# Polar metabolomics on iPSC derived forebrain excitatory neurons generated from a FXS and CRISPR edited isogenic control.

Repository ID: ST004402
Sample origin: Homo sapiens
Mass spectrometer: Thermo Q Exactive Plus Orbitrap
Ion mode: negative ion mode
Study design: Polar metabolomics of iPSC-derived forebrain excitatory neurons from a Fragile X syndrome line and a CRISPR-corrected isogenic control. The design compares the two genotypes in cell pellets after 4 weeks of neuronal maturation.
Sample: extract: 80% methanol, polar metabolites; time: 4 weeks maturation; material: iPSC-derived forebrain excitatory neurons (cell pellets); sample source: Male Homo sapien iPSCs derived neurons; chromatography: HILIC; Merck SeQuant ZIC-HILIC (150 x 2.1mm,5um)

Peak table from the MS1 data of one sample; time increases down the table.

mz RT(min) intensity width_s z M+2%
157.086 2.09 8.8e4 7 - -
113.060 2.09 8.6e4 23 - -
119.049 2.09 6.9e4 7 - -
285.171 2.09 4.8e4 7 - -
233.561 2.10 2.0e5 9 - -
223.134 2.10 1.4e5 18 - -
315.254 2.10 9.4e4 14 - -
472.139 2.10 8.6e4 10 - -
254.249 2.10 5.4e4 11 - -
101.060 2.12 2.2e5 404 - -
107.037 2.12 2.0e5 13 - -
417.156 2.12 1.9e5 13 - -
104.143 2.12 1.6e5 6 - -
401.160 2.12 1.3e5 11 - -
87.041 2.12 1.2e5 7 - -
253.123 2.12 1.2e5 7 - -
236.142 2.12 1.2e5 10 - -
243.196 2.12 9.7e4 13 - -
187.081 2.12 7.5e4 31 - -
231.100 2.12 7.2e4 14 - -
257.176 2.12 5.6e4 7 - -
552.113 2.12 2.1e5 13 - -
468.448 2.12 1.6e5 6 - -
490.111 2.12 1.1e5 11 - -
249.126 2.12 6.8e4 7 - -
484.124 2.12 5.8e4 6 - -
281.139 2.12 5.4e4 8 - -
249.032 2.12 4.3e4 8 - -
117.033 2.14 2.8e5 8 - -
763.562 2.14 2.5e5 18 - -
502.296 2.14 1.8e5 10 1 -
499.111 2.14 1.6e5 10 - -
219.102 2.14 1.4e5 10 - -
616.472 2.14 1.3e5 20 1 -
647.466 2.14 9.9e4 30 - -
167.107 2.14 9.3e4 39 - -
788.545 2.14 8.7e4 6 - -
227.165 2.14 7.2e4 14 - -
160.070 2.14 7.0e4 9 - -
271.155 2.14 6.2e4 8 - -
467.803 2.14 2.3e5 7 - -
420.069 2.14 2.3e5 10 1 -
365.140 2.14 1.6e5 14 1 -
642.488 2.14 3.5e4 9 - -
301.202 2.14 3.3e4 10 - -
123.030 2.16 1.1e5 27 - -
699.497 2.16 9.8e4 18 - -
181.053 2.16 9.8e4 6 - -
764.525 2.16 8.8e4 10 - -
78.955 2.16 8.6e4 7 - -
97.162 2.16 6.5e4 8 - -
225.113 2.16 6.2e4 10 - -
301.166 2.16 6.1e4 8 - -
231.088 2.16 4.8e4 11 - -
225.149 2.17 1.5e5 16 - -
468.462 2.17 1.3e5 5 - -
679.218 2.17 7.0e4 11 - -
553.115 2.17 6.8e4 6 - -
255.066 2.17 6.3e4 6 - -
266.140 2.17 5.6e4 7 - -
418.161 2.19 6.9e4 11 - -
229.144 2.19 6.6e4 17 - -
299.186 2.19 4.9e4 7 - -
483.260 2.19 4.1e4 14 - -
500.118 2.19 1.2e5 11 - -
479.298 2.19 1.1e5 13 - -
584.357 2.19 1.0e5 11 - -
257.139 2.19 6.6e4 21 - -
270.026 2.19 5.2e4 7 - -
94.003 2.21 2.5e5 24 - -
227.092 2.21 2.0e5 11 - -
132.019 2.21 1.8e5 182 - -
79.029 2.21 1.1e5 22 - -
115.014 2.21 1.0e5 6 - -
84.019 2.21 9.8e4 6 - -
119.035 2.21 8.3e4 7 - -
219.088 2.21 6.5e4 9 - -
136.014 2.21 5.9e4 6 - -
255.160 2.21 5.7e4 14 - -
259.095 2.21 5.4e4 7 - -
226.084 2.21 4.6e4 4 - -
308.127 2.21 4.3e4 4 - -
568.055 2.22 1.6e5 17 1 -
580.327 2.22 1.6e5 11 1 -
450.264 2.22 1.6e5 10 1 -
582.341 2.22 1.3e5 13 1 -
221.094 2.22 1.2e5 9 - -
237.113 2.22 1.2e5 9 - -
604.327 2.22 1.1e5 11 1 -
481.247 2.22 7.0e4 9 - -
482.756 2.22 6.7e4 14 - -
476.278 2.22 5.9e4 11 - -
433.235 2.22 5.7e4 10 - -
326.188 2.22 4.2e4 20 - -
437.267 2.22 4.1e4 9 - -
213.149 2.23 2.2e5 14 - -
199.133 2.23 1.9e5 17 - -
193.086 2.23 1.9e5 14 - -
223.110 2.23 1.4e5 9 - -
155.107 2.23 1.3e5 26 - -
122.071 2.23 1.1e5 120 - -
197.083 2.23 1.1e5 68 - -
178.073 2.23 8.9e4 14 - -
205.092 2.23 8.8e4 16 - -
197.057 2.23 8.1e4 9 - -
287.223 2.23 7.9e4 23 - -
192.066 2.23 6.1e4 9 - -
256.120 2.23 5.2e4 4 - -
257.079 2.23 4.8e4 9 - -
183.102 2.23 4.6e4 7 - -
585.361 2.23 4.2e4 6 - -
260.115 2.23 4.1e4 6 - -
241.072 2.23 4.0e4 9 - -
279.100 2.23 3.9e4 9 - -
227.129 2.24 9.9e4 19 - -
435.251 2.24 6.8e4 13 - -
554.309 2.24 6.2e4 10 1 -
329.234 2.24 4.3e4 13 - -
177.091 2.26 2.3e5 13 - -
155.070 2.26 1.7e5 16 - -
165.091 2.26 1.1e5 47 - -
273.135 2.26 1.0e5 18 - -
409.236 2.26 9.6e4 11 1 -
209.082 2.26 9.0e4 11 - -
844.571 2.26 8.3e4 11 - -
213.015 2.26 7.6e4 9 - -
174.041 2.26 6.8e4 16 - -
271.119 2.26 6.5e4 19 - -
239.092 2.26 5.8e4 4 - -
277.185 2.26 4.5e4 10 - -
482.254 2.26 1.4e5 15 - -
556.326 2.28 2.6e5 10 1 -
141.091 2.28 7.7e4 22 - -
273.098 2.28 6.2e4 7 - -
343.132 2.28 4.4e4 7 - -
317.161 2.28 4.3e4 16 - -
351.124 2.28 4.0e4 9 - -
241.108 2.29 9.5e4 20 - -
419.258 2.29 3.6e4 16 - -
234.113 2.31 2.3e5 7 - -
146.046 2.31 9.6e4 21 - -
134.894 2.31 9.4e4 23 - -
244.084 2.31 9.4e4 22 - -
249.089 2.31 9.1e4 13 - -
215.057 2.31 7.5e4 20 - -
122.054 2.31 7.5e4 17 - -
93.045 2.31 7.0e4 14 - -
100.984 2.31 6.9e4 9 - -
282.111 2.31 6.0e4 52 - -
244.120 2.31 5.7e4 4 - -
231.100 2.31 5.4e4 13 - -
215.165 2.31 5.3e4 6 - -
239.068 2.31 5.3e4 95 - -
263.105 2.31 5.2e4 6 - -
296.127 2.31 5.2e4 9 - -
281.116 2.31 5.1e4 49 - -
271.095 2.31 4.7e4 10 - -
137.940 2.31 4.7e4 16 - -
294.111 2.31 4.7e4 108 - -
252.089 2.31 4.5e4 6 - -
271.131 2.31 4.0e4 9 - -
465.146 2.33 5.8e4 9 - -
149.060 2.33 5.5e4 7 - -
223.097 2.33 5.3e4 9 - -
259.155 2.33 4.7e4 10 - -
96.968 2.33 4.4e4 6 - -
129.018 2.35 1.0e5 12 - -
106.980 2.35 9.0e4 19 - -
227.048 2.35 5.0e4 7 - -
440.098 2.35 4.0e4 9 - -
222.113 2.36 4.5e4 10 - -
243.124 2.38 9.1e4 16 - -
115.003 2.38 7.3e4 14 - -
121.059 2.38 7.3e4 16 - -
207.088 2.38 6.4e4 7 - -
110.071 2.38 5.3e4 6 - -
153.066 2.38 4.6e4 7 - -
226.181 2.38 4.1e4 10 - -
255.088 2.38 3.3e4 17 - -
271.895 2.38 2.2e5 7 - -
117.020 2.40 2.0e5 13 - -
229.108 2.40 1.3e5 9 - -
185.118 2.40 1.2e5 14 - -
185.037 2.40 1.1e5 9 - -
201.113 2.40 1.1e5 13 - -
106.043 2.40 8.1e4 9 - -
170.072 2.40 7.8e4 16 - -
112.050 2.40 7.7e4 64 - -
119.043 2.40 7.4e4 7 - -
139.014 2.40 7.1e4 6 - -
189.089 2.40 6.9e4 12 - -
163.112 2.40 6.4e4 58 - -
92.013 2.40 5.9e4 20 - -
238.085 2.40 5.9e4 9 - -
267.124 2.40 5.7e4 24 - -
141.020 2.40 5.7e4 7 - -
121.003 2.40 5.5e4 7 - -
197.058 2.40 5.4e4 9 - -
229.072 2.40 5.3e4 65 - -
96.044 2.40 5.1e4 6 - -
124.014 2.40 4.7e4 7 - -
216.052 2.40 4.5e4 6 - -
431.135 2.40 4.5e4 13 - -
283.131 2.40 4.0e4 4 - -
160.087 2.40 3.9e4 7 - -
129.091 2.43 2.5e5 17 - -
415.140 2.43 2.4e5 7 1 -
207.012 2.43 1.6e5 7 - -
84.027 2.43 9.9e4 26 - -
165.018 2.43 7.5e4 17 - -
213.113 2.43 6.8e4 6 - -
154.061 2.43 5.9e4 14 - -
243.088 2.43 5.8e4 16 - -
245.139 2.43 5.4e4 12 - -
149.071 2.43 5.1e4 16 - -
169.123 2.43 4.9e4 9 - -
201.041 2.43 3.8e4 6 - -
163.076 2.45 2.2e5 16 - -
127.075 2.45 7.3e4 26 - -
183.102 2.45 7.2e4 10 - -
164.065 2.45 7.1e4 6 - -
173.117 2.45 7.1e4 14 - -
107.049 2.45 6.4e4 46 - -
220.084 2.45 6.3e4 12 - -
152.001 2.45 5.9e4 6 - -
109.003 2.45 5.8e4 9 - -
257.103 2.45 5.2e4 14 - -
164.057 2.45 4.7e4 9 - -
167.070 2.45 4.6e4 12 - -
367.155 2.45 4.0e4 7 - -
301.121 2.45 1.3e5 11 1 -
228.160 2.45 8.3e4 6 - -
215.092 2.47 2.2e5 10 - -
447.130 2.47 1.2e5 7 1 -
181.086 2.47 1.2e5 10 - -
195.067 2.47 1.2e5 40 - -
151.075 2.47 1.2e5 12 - -
185.111 2.47 1.0e5 332 - -
180.077 2.47 9.9e4 136 - -
73.016 2.47 9.8e4 23 - -
259.119 2.47 8.4e4 16 - -
97.003 2.47 8.3e4 23 - -
137.071 2.47 7.4e4 13 - -
100.998 2.47 6.9e4 10 - -
126.019 2.47 6.9e4 23 - -
153.091 2.47 6.3e4 7 - -
145.086 2.47 6.2e4 9 - -
84.019 2.47 6.1e4 13 - -
169.086 2.47 5.3e4 7 - -
431.229 2.47 5.1e4 6 - -
139.061 2.47 4.8e4 10 - -
273.125 2.47 4.4e4 6 - -
231.124 2.47 3.9e4 6 - -
240.143 2.47 3.3e4 14 - -
221.068 2.48 3.6e4 7 - -
213.963 2.50 2.8e5 9 - -
199.097 2.50 1.3e5 17 - -
187.097 2.50 1.1e5 27 - -
133.065 2.50 1.1e5 327 - -
154.086 2.50 9.1e4 20 - -
277.129 2.50 6.5e4 7 - -
233.103 2.50 5.7e4 6 - -
236.093 2.50 1.0e5 6 - -
309.102 2.50 6.8e4 6 - -
315.181 2.50 5.1e4 6 - -
337.116 2.50 5.1e4 6 - -
289.130 2.50 4.0e4 10 - -
163.039 2.52 2.2e5 14 - -
486.140 2.52 1.9e5 6 1 -
917.482 2.52 1.7e5 6 2 -
524.208 2.52 1.5e5 6 1 -
157.086 2.52 1.4e5 20 - -
218.082 2.52 1.4e5 6 - -
199.006 2.52 1.0e5 12 - -
146.024 2.52 9.8e4 332 - -
202.109 2.52 6.5e4 17 - -
554.218 2.52 4.7e4 6 - -
245.103 2.52 4.5e4 13 - -
92.974 2.52 4.5e4 6 - -
237.077 2.52 4.1e4 12 - -
261.134 2.52 4.0e4 7 - -
242.566 2.53 4.9e4 6 - -
118.898 2.55 1.2e5 7 - -
151.039 2.55 7.9e4 55 - -
299.114 2.55 6.8e4 13 - -
176.093 2.55 5.2e4 7 - -
111.044 2.55 4.1e4 10 - -
542.219 2.55 3.5e4 10 - -
117.909 2.59 2.6e5 13 - -
166.887 2.59 2.5e5 12 - -
226.891 2.59 1.8e5 12 - -
168.041 2.59 7.5e4 14 - -
168.049 2.59 6.4e4 23 - -
90.970 2.59 5.7e4 16 - -
199.133 2.59 5.0e4 10 - -
248.115 2.59 4.7e4 4 - -
324.798 2.59 4.1e4 4 - -
151.061 2.62 1.5e5 107 - -
167.057 2.62 1.2e5 192 - -
151.070 2.62 7.1e4 23 - -
170.072 2.62 6.8e4 127 - -
186.041 2.62 6.7e4 20 - -
139.061 2.62 6.4e4 22 - -
168.077 2.62 6.1e4 20 - -
190.081 2.62 5.8e4 22 - -
192.077 2.62 5.8e4 7 - -
152.082 2.62 5.8e4 17 - -
116.865 2.62 5.6e4 7 - -
217.109 2.62 5.4e4 29 - -
228.100 2.62 3.6e4 4 - -
232.120 2.62 3.4e4 6 - -
123.044 2.64 1.7e5 30 - -
140.045 2.64 1.3e5 53 - -
98.035 2.64 1.1e5 82 - -
178.073 2.64 8.4e4 26 - -
207.088 2.64 8.2e4 19 - -
214.109 2.64 7.6e4 32 - -
153.041 2.64 7.5e4 6 - -
146.046 2.64 6.9e4 33 - -
164.065 2.64 6.6e4 33 - -
234.100 2.64 5.8e4 13 - -
162.041 2.64 5.3e4 13 - -
208.062 2.64 5.3e4 13 - -
254.116 2.64 5.3e4 4 - -
221.104 2.64 4.9e4 10 - -
206.046 2.64 4.2e4 9 - -
117.020 2.67 1.9e5 7 - -
147.055 2.67 1.0e5 39 - -
119.035 2.67 8.2e4 16 - -
135.049 2.67 7.9e4 6 - -
131.070 2.67 6.1e4 33 - -
199.081 2.67 6.0e4 30 - -
185.057 2.67 5.6e4 9 - -
258.100 2.67 5.4e4 29 - -
160.087 2.67 5.0e4 12 - -
119.048 2.67 4.8e4 9 - -
254.105 2.69 6.6e4 27 - -
211.062 2.69 5.6e4 6 - -
201.041 2.69 5.2e4 13 - -
149.071 2.69 5.2e4 9 - -
211.082 2.69 5.1e4 9 - -
111.044 2.69 4.3e4 9 - -
149.000 2.71 1.9e5 12 - -
398.060 2.72 3.2e4 39 - -
76.003 2.74 2.5e5 26 - -
117.020 2.74 2.3e5 10 - -
143.035 2.74 1.6e5 107 - -
203.057 2.74 1.3e5 65 - -
94.040 2.74 1.2e5 41 - -
135.039 2.74 1.1e5 39 - -
97.003 2.74 9.4e4 78 - -
93.045 2.74 9.4e4 17 - -
100.998 2.74 9.3e4 14 - -
266.116 2.74 9.0e4 20 - -
149.054 2.74 8.6e4 176 - -
190.062 2.74 8.5e4 42 - -
188.082 2.74 8.5e4 12 - -
149.082 2.74 8.4e4 55 - -
126.019 2.74 7.5e4 38 - -
222.078 2.74 7.4e4 32 1 -
141.030 2.74 7.3e4 14 - -
168.041 2.74 7.2e4 14 - -
96.044 2.74 6.5e4 29 - -
215.105 2.74 5.8e4 13 - -
148.070 2.74 5.7e4 17 - -
371.060 2.74 5.0e4 16 1 -
173.065 2.74 4.4e4 10 - -
259.095 2.74 4.3e4 17 - -
107.031 2.74 4.3e4 7 - -
84.044 2.74 4.3e4 10 - -
137.023 2.74 3.8e4 6 - -
142.948 2.76 2.8e5 14 - -
104.024 2.76 1.4e5 23 - -
127.050 2.76 1.4e5 176 - -
115.014 2.76 1.0e5 38 - -
84.019 2.76 9.0e4 25 - -
187.081 2.76 8.1e4 101 - -
110.071 2.76 5.2e4 25 - -
107.060 2.76 5.0e4 9 - -
72.992 2.76 4.9e4 9 - -
76.987 2.76 4.8e4 7 - -
194.056 2.76 4.5e4 12 - -
205.109 2.76 3.7e4 10 - -
399.127 2.79 1.4e5 17 1 -
121.059 2.79 8.3e4 107 - -
215.057 2.79 6.3e4 43 - -
186.067 2.79 5.5e4 16 - -
372.108 2.79 5.0e4 16 - -
175.098 2.79 4.7e4 13 - -
792.541 2.79 4.0e4 13 - -
104.974 2.81 8.8e4 16 - -
192.066 2.81 8.2e4 35 - -
336.132 2.81 4.3e4 28 - -
154.086 2.81 4.3e4 10 - -
241.072 2.81 3.8e4 16 - -
93.019 2.81 3.7e4 6 - -
113.023 2.81 3.3e4 7 - -
100.984 2.84 6.8e4 52 - -
205.092 2.86 9.1e4 30 - -
184.097 2.86 7.7e4 33 - -
